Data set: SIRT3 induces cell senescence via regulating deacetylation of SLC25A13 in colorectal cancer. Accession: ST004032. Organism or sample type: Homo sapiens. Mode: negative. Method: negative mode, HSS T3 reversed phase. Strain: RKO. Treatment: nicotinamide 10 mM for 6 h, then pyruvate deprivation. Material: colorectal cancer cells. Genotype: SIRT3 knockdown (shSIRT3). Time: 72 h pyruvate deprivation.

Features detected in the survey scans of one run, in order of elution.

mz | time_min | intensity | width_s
673.091 | 1.38 | 1.7e5 | 4
380.002 | 1.40 | 1.2e6 | 9
629.126 | 1.40 | 1.2e6 | 9
180.898 | 1.40 | 5.5e5 | 11
651.108 | 1.40 | 5.4e5 | 8
390.030 | 1.40 | 4.4e5 | 7
381.998 | 1.40 | 3.9e5 | 11
275.823 | 1.40 | 3.7e5 | 5
273.826 | 1.40 | 3.4e5 | 6
473.092 | 1.40 | 2.3e5 | 5
196.893 | 1.40 | 2.0e5 | 19
412.039 | 1.40 | 2.0e5 | 7
492.939 | 1.40 | 1.8e5 | 17
182.895 | 1.40 | 1.7e5 | 9
122.892 | 1.42 | 1.2e6 | 23
429.056 | 1.42 | 8.2e5 | 7
308.977 | 1.42 | 6.5e5 | 31
190.927 | 1.42 | 5.8e5 | 11
207.930 | 1.42 | 5.6e5 | 10
124.889 | 1.42 | 4.3e5 | 19
112.987 | 1.42 | 3.8e5 | 8
172.866 | 1.42 | 3.4e5 | 22
245.027 | 1.42 | 3.4e5 | 9
303.932 | 1.42 | 3.2e5 | 8
646.071 | 1.42 | 3.1e5 | 14
124.893 | 1.42 | 2.3e5 | 17
159.028 | 1.42 | 2.3e5 | 15
115.919 | 1.42 | 1.9e5 | 10
141.029 | 1.42 | 1.8e5 | 13
188.861 | 1.42 | 1.7e5 | 20
96.958 | 1.43 | 2.2e6 | 12
144.065 | 1.43 | 6.0e5 | 72
136.963 | 1.43 | 4.5e5 | 8
116.070 | 1.43 | 4.1e5 | 20
186.963 | 1.43 | 3.3e5 | 15
156.974 | 1.43 | 2.8e5 | 12
159.877 | 1.43 | 2.7e5 | 13
125.023 | 1.43 | 2.6e5 | 13
172.060 | 1.43 | 2.0e5 | 9
247.092 | 1.45 | 2.3e5 | 7
